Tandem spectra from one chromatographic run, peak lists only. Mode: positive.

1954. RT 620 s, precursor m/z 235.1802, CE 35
|m/z|abundance|
|:-:|:-:|
|86.0538|100.0|
|151.0656|3.2|
|166.0917|27.7|
|167.1542|2.9|
|221.0833|2.8|

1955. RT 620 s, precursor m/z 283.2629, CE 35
|m/z|abundance|
|:-:|:-:|
|93.0566|5.3|
|95.0829|26.2|
|98.9483|2.4|
|107.0287|6.4|
|121.1217|13.4|
|123.0825|7.7|
|125.0789|2.7|
|135.1114|23.4|
|137.1650|5.7|
|141.0714|2.1|
|149.1315|19.6|
|151.0901|7.7|
|163.0903|10.7|
|165.1649|6.3|
|169.0586|4.1|
|177.2126|6.9|
|205.2464|2.1|
|225.0904|3.2|
|241.1794|4.7|
|247.2120|58.9|
|253.2547|2.3|
|265.1741|100.0|
|266.9560|7.7|

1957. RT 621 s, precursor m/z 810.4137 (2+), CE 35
|m/z|abundance|
|:-:|:-:|
|308.1851|4.7|
|456.3370|3.8|
|538.1686|3.6|
|665.9009|11.7|
|666.5231|12.8|
|679.8456|49.2|
|680.5698|45.7|
|681.5582|4.8|
|722.4649|18.1|
|723.2403|12.1|
|727.7629|6.3|
|736.3593|94.2|
|737.1172|100.0|
|788.0920|25.7|
|789.0380|6.8|
|792.8328|4.6|
|793.6270|9.1|
|801.7413|22.4|
|802.5652|3.6|
|994.4039|4.8|
|995.3706|4.0|
|1065.4431|12.3|
|1066.4408|6.5|
|1164.4478|30.9|
|1165.4435|18.8|
|1166.5111|6.4|
|1221.5312|11.5|
|1222.4548|8.0|

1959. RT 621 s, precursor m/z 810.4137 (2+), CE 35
|m/z|abundance|
|:-:|:-:|
|308.1426|2.8|
|456.1966|3.1|
|666.0928|13.8|
|667.1096|2.9|
|680.0617|50.0|
|681.1296|12.6|
|722.6417|15.5|
|723.5837|2.9|
|727.9877|6.3|
|736.6125|100.0|
|737.4988|23.6|
|788.1391|14.7|
|788.9648|3.9|
|793.2599|2.4|
|793.9103|4.6|
|801.3837|5.4|
|802.0451|28.9|
|994.5279|4.3|
|995.5259|2.7|
|1065.4769|7.3|
|1066.5117|5.1|
|1164.4432|18.5|
|1165.5171|13.1|
|1166.5095|3.8|
|1221.4912|7.4|
|1222.5996|5.2|
|1223.7151|2.1|

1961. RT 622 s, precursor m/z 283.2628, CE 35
|m/z|abundance|
|:-:|:-:|
|91.0533|2.3|
|93.1001|4.5|
|95.0742|26.1|
|97.0565|7.2|
|107.1393|8.2|
|109.0421|16.9|
|121.1536|12.1|
|123.0755|8.3|
|125.1275|3.1|
|137.1728|7.5|
|149.1722|19.3|
|151.1497|8.4|
|153.1824|2.1|
|155.1269|3.1|
|163.0804|13.5|
|165.2040|6.5|
|167.1990|2.4|
|169.0695|5.1|
|177.1971|6.8|
|183.1221|2.0|
|223.1197|2.1|
|225.1284|5.6|
|241.0744|3.2|
|247.2958|52.8|
|265.2390|100.0|
|267.0625|6.8|

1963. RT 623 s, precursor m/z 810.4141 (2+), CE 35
|m/z|abundance|
|:-:|:-:|
|308.1664|2.6|
|666.0862|13.1|
|667.1395|2.3|
|680.0250|49.7|
|681.0734|11.9|
|722.6031|16.5|
|723.5729|3.2|
|727.6442|4.2|
|728.4767|2.1|
|736.6030|100.0|
|737.5235|17.9|
|788.0944|14.6|
|788.8848|2.3|
|793.1884|6.9|
|794.0086|4.5|
|801.8100|13.3|
|994.5214|3.0|
|995.4841|2.5|
|1065.3818|6.4|
|1066.4106|5.6|
|1164.4004|18.1|
|1165.5625|11.8|
|1166.5397|4.3|
|1221.5190|7.5|
|1222.5421|5.5|

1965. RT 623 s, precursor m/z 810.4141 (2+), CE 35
|m/z|abundance|
|:-:|:-:|
|308.2094|2.9|
|456.2650|2.5|
|665.8659|6.8|
|666.5496|7.8|
|679.8388|28.6|
|680.6291|29.9|
|722.3597|7.1|
|722.9839|6.3|
|723.7380|3.1|
|728.1047|2.5|
|736.5196|100.0|
|737.5668|25.4|
|788.0929|13.6|
|788.9760|3.5|
|793.2509|7.3|
|794.1303|3.3|
|801.3743|3.1|
|801.9850|27.3|
|994.3911|4.4|
|1065.4768|7.3|
|1066.4657|4.4|
|1164.4644|18.6|
|1165.4929|11.9|
|1166.5984|4.3|
|1221.5355|6.9|
|1222.5497|4.0|
|1223.5562|2.1|

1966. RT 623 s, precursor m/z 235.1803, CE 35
|m/z|abundance|
|:-:|:-:|
|86.0567|100.0|
|87.1003|6.3|
|151.1128|3.4|
|166.0870|26.1|
|167.0679|2.7|
|221.0319|3.3|

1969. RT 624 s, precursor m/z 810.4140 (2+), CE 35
|m/z|abundance|
|:-:|:-:|
|308.1165|5.5|
|456.2548|3.8|
|666.0520|21.4|
|666.9847|5.6|
|679.8972|53.2|
|680.5347|43.3|
|681.5256|5.5|
|722.6060|17.3|
|723.5701|5.8|
|727.6139|3.3|
|728.4477|4.7|
|736.3746|100.0|
|737.0701|91.7|
|738.0422|7.6|
|788.1097|28.6|
|788.9484|3.3|
|793.1467|8.0|
|793.9300|5.1|
|801.7576|28.5|
|802.6387|4.3|
|994.4534|6.0|
|1065.4838|11.1|
|1066.3988|8.5|
|1164.4058|29.5|
|1165.4622|17.5|
|1166.4725|5.9|
|1221.5029|13.8|
|1222.5715|9.7|

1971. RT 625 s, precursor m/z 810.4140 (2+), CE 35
|m/z|abundance|
|:-:|:-:|
|308.2674|4.2|
|439.2897|3.6|
|665.8705|10.3|
|666.6479|12.1|
|679.9165|53.5|
|680.7411|37.9|
|722.6868|16.9|
|723.5970|3.9|
|727.6940|3.5|
|736.3404|100.0|
|737.0814|96.7|
|738.0143|9.3|
|787.8676|12.4|
|788.5562|13.3|
|793.1462|9.0|
|794.1859|4.6|
|801.8155|45.2|
|802.5873|11.2|
|994.4786|6.8|
|995.5471|3.3|
|1065.3816|13.9|
|1066.4617|7.1|
|1164.5801|28.8|
|1165.5515|15.4|
|1166.5942|6.2|
|1221.4746|9.3|
|1222.5449|8.2|
|1223.5681|3.6|

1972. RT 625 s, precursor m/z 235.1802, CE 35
|m/z|abundance|
|:-:|:-:|
|86.0699|100.0|
|87.1051|5.5|
|151.0572|4.0|
|166.0666|25.5|
|167.1385|2.3|
|195.0202|2.4|
|220.9692|3.7|

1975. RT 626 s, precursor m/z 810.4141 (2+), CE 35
|m/z|abundance|
|:-:|:-:|
|308.2039|2.6|
|439.2344|2.2|
|538.3468|2.1|
|665.8353|7.6|
|666.5417|7.2|
|679.7958|27.6|
|680.6385|33.0|
|722.4037|9.9|
|723.3007|8.0|
|728.1479|2.5|
|736.6108|100.0|
|737.5910|17.1|
|787.7886|7.9|
|788.5410|10.5|
|793.1989|6.8|
|794.1137|2.6|
|801.3663|3.2|
|802.1046|14.1|
|994.4819|3.6|
|995.5103|2.0|
|1065.5323|8.3|
|1066.4165|2.6|
|1164.4573|19.0|
|1165.5569|12.3|
|1166.4824|4.1|
|1221.4390|7.3|
|1222.5928|4.9|

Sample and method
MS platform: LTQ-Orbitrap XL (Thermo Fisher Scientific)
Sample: blank injection
Data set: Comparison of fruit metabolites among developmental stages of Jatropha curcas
